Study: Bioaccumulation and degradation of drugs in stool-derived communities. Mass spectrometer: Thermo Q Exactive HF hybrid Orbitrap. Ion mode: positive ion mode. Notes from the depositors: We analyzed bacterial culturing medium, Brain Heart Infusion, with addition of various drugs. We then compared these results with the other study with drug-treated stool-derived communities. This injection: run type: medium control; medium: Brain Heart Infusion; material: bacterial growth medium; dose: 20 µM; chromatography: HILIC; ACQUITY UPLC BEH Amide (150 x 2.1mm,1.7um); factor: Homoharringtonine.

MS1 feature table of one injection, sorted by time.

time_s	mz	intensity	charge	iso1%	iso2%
50	197.1108	2.4e6	-	-	-
50	245.1496	2.0e6	1	12	-
50	118.0653	1.6e6	-	-	-
50	277.1394	1.3e6	-	-	-
50	152.0706	1.0e6	-	-	-
50	200.9957	9.4e5	-	-	-
50	113.0348	9.2e5	-	-	-
50	300.1023	9.1e5	-	-	-
50	149.0233	7.6e5	-	-	-
50	187.1077	6.8e5	-	-	-
50	129.0659	6.7e5	-	-	-
50	192.0766	6.5e5	-	-	-
50	255.1704	6.1e5	-	-	-
50	80.0278	4.3e5	-	-	-
50	249.0056	4.2e5	-	-	-
50	287.1600	4.0e5	-	-	-
50	143.9591	3.9e5	-	-	-
50	274.2740	3.6e5	-	-	-
51	480.1548	7.9e5	-	-	-
51	130.1591	5.6e5	-	-	-
51	179.0791	3.5e5	-	-	-
51	172.0968	1.5e6	-	-	-
51	369.0856	5.0e5	-	-	-
51	345.2215	4.7e5	-	-	-
51	520.2403	3.6e5	-	-	-
52	115.0868	1.6e6	-	-	-
52	192.0689	1.6e6	-	-	-
52	398.0215	1.2e6	-	-	-
52	509.1809	1.1e6	1	21	-
52	466.1411	9.9e5	1	32	-
52	326.0432	8.6e5	-	-	-
52	74.5246	7.4e5	-	-	-
52	214.1267	7.1e5	-	-	-
52	283.1086	7.1e5	-	-	-
52	305.1132	5.8e5	-	-	-
52	252.0842	4.4e5	-	-	-
52	368.2182	3.4e5	-	-	-
52	152.1434	3.3e5	-	-	-
52	79.0344	1.8e6	-	-	-
52	323.0801	1.7e6	1	15	-
52	212.1108	1.4e6	-	-	-
52	268.1656	1.2e6	-	-	-
52	285.0167	1.2e6	-	-	-
52	74.5233	1.1e6	-	-	-
52	328.0591	1.0e6	-	-	-
52	266.0901	8.0e5	-	-	-
52	209.1285	7.8e5	-	-	-
52	337.1396	6.6e5	-	-	-
52	284.1005	5.7e5	-	-	-
52	280.0374	5.0e5	-	-	-
52	239.1026	4.6e5	-	-	-
52	545.1576	3.8e5	-	-	-
52	579.1431	3.3e5	-	-	-
53	99.0556	3.2e6	-	-	-
53	252.1495	1.4e6	1	24	55
53	245.0956	1.2e6	-	-	-
53	477.2436	1.2e6	-	-	-
53	233.1033	8.5e5	-	-	-
53	481.1385	4.8e5	-	-	-
53	288.1917	3.4e5	-	-	-
53	257.1648	1.4e6	1	19	-
53	455.2616	1.2e6	-	-	-
53	105.0701	7.1e5	-	-	-
53	113.1076	5.6e5	-	-	-
53	141.1023	7.6e5	-	-	-
53	229.1314	6.9e5	-	-	-
53	491.2585	5.5e5	-	-	-
53	324.0934	5.1e5	-	-	-
53	171.0764	4.1e5	-	-	-
54	170.0812	2.1e6	-	-	-
54	131.0816	1.8e6	-	-	-
54	470.2612	1.5e6	1	30	-
54	79.0347	1.1e6	-	-	-
54	177.1386	9.5e5	-	-	-
54	524.1802	9.0e5	1	31	-
54	223.1804	5.4e5	-	-	-
54	680.4797	3.6e5	-	-	-
54	243.1485	4.2e6	-	-	-
54	79.0094	9.6e5	-	-	-
54	539.2392	6.6e5	-	-	-
54	469.2770	6.6e5	-	-	-
54	127.0503	6.5e5	-	-	-
54	155.1179	3.6e5	-	-	-
55	88.1127	3.4e6	-	-	-
55	114.0552	3.7e6	1	6	-
55	183.0951	3.6e6	-	-	-
55	238.1337	1.8e6	-	-	-
55	216.0768	5.3e5	-	-	-
55	179.0451	4.5e5	-	-	-
55	375.0672	4.0e5	-	-	-
55	305.1608	3.3e5	-	-	-
55	338.0797	2.6e6	1	17	-
55	282.1197	2.1e6	-	-	-
55	201.9910	1.1e6	-	-	-
55	79.0085	9.2e5	-	-	-
55	379.1065	7.4e5	-	-	-
55	274.1185	6.5e5	-	-	-
55	539.1797	5.1e5	-	-	-
56	79.0341	8.8e5	-	-	-
56	538.1960	6.8e5	-	-	-
56	245.0919	7.7e5	-	-	-
57	261.1268	4.2e6	-	-	-
57	226.0685	2.0e6	-	-	-
57	210.1143	1.3e6	-	-	-
57	215.0697	1.3e6	-	-	-
57	249.1345	1.0e6	-	-	-
57	238.1186	9.8e5	-	-	-
57	163.0866	9.0e5	-	-	-
57	199.0869	5.9e5	-	-	-
57	200.1393	5.5e5	-	-	-
57	487.2585	4.6e5	-	-	-
57	144.0808	4.4e5	-	-	-
57	209.1179	4.3e5	-	-	-
57	214.0737	3.5e5	-	-	-
57	64.0163	3.3e5	-	-	-
57	204.0867	3.9e6	1	9	-
57	192.0878	6.9e5	-	-	-
57	193.0878	4.9e5	-	-	-
57	279.1590	4.0e5	-	-	-
57	242.1632	3.6e5	-	-	-
58	116.0708	2.9e6	1	7	-
58	175.1230	5.4e5	-	-	-
58	516.1638	4.4e5	-	-	-
58	266.0514	4.3e5	-	-	-
58	182.0812	2.3e6	1	10	-
58	223.1441	6.0e5	-	-	-
58	337.0956	4.8e5	-	-	-
58	200.0917	1.0e6	-	-	-
58	202.1073	8.7e5	-	-	-
58	515.1800	7.3e5	-	-	-
58	485.2763	4.5e5	-	-	-
59	294.1182	3.1e6	1	10	-
59	244.1525	1.1e6	-	-	-
59	315.0636	9.7e5	-	-	-
59	129.0659	9.5e5	-	-	-
59	326.0434	7.1e5	-	-	-
59	139.1230	5.2e5	-	-	-
59	265.1175	4.9e5	-	-	-
59	280.0379	4.3e5	-	-	-
59	493.1478	3.8e5	-	-	-
59	141.0659	3.7e5	-	-	-
59	204.1230	3.3e6	1	10	-
59	85.0400	1.3e6	-	-	-
59	505.2748	1.0e6	1	32	-
59	285.0168	9.7e5	-	-	-
59	342.0749	7.0e5	-	-	-
59	483.2426	5.8e5	-	-	-
59	258.0738	4.9e5	-	-	-
59	154.1590	4.8e5	-	-	-
59	544.2544	4.5e5	1	49	-
59	164.0705	4.1e5	-	-	-
59	314.0433	3.5e5	-	-	-
60	158.1176	7.9e5	-	-	-
60	114.0664	3.4e5	-	-	-
60	86.0968	3.0e6	-	-	-
60	197.1284	2.5e6	1	14	-
60	140.0706	2.3e6	-	-	-
60	190.1073	2.3e6	1	10	-
60	209.1648	1.6e6	-	-	-
60	151.0423	9.0e5	-	-	-
60	483.2926	7.6e5	-	-	-
60	60.5368	7.3e5	-	-	-
60	144.1018	6.8e5	-	-	-
60	165.1023	5.8e5	-	-	-
60	60.5378	5.1e5	-	-	-
60	107.0606	4.3e5	-	-	-
60	162.0761	4.0e5	-	-	-
60	100.0396	3.9e5	-	-	-
60	265.0004	3.7e5	-	-	-
60	280.1058	2.0e6	-	-	-
60	249.1233	9.2e5	-	-	-
60	269.1495	7.1e5	-	-	-
60	133.0318	6.8e5	-	-	-
60	233.0589	5.7e5	-	-	-
60	268.1178	4.6e5	-	-	-
60	373.2444	4.3e5	-	-	-
60	573.1882	4.0e5	-	-	-
60	371.0536	3.6e5	-	-	-
60	313.1758	3.5e5	-	-	-
60	539.2594	3.3e5	-	-	-
61	433.2421	2.4e6	-	-	-
61	300.1917	1.1e6	-	-	-
61	224.1181	9.8e5	-	-	-
61	186.0954	8.7e5	-	-	-
61	287.2077	6.6e5	-	-	-
61	164.0740	3.7e5	-	-	-
61	565.5661	3.7e5	-	-	-
61	414.0958	6.8e5	-	-	-
61	357.2215	6.7e5	-	-	-
61	270.0948	5.2e5	-	-	-
61	223.1076	5.1e5	-	-	-
61	456.3179	3.9e5	-	-	-
61	470.1695	3.7e5	-	-	-
61	345.0384	3.4e5	-	-	-
62	298.1161	1.3e6	-	-	-
62	205.0642	1.1e6	-	-	-
62	173.0921	5.6e5	-	-	-
62	413.1119	5.5e5	-	-	-
62	449.2164	5.2e5	-	-	-
62	169.0794	2.3e6	-	-	-
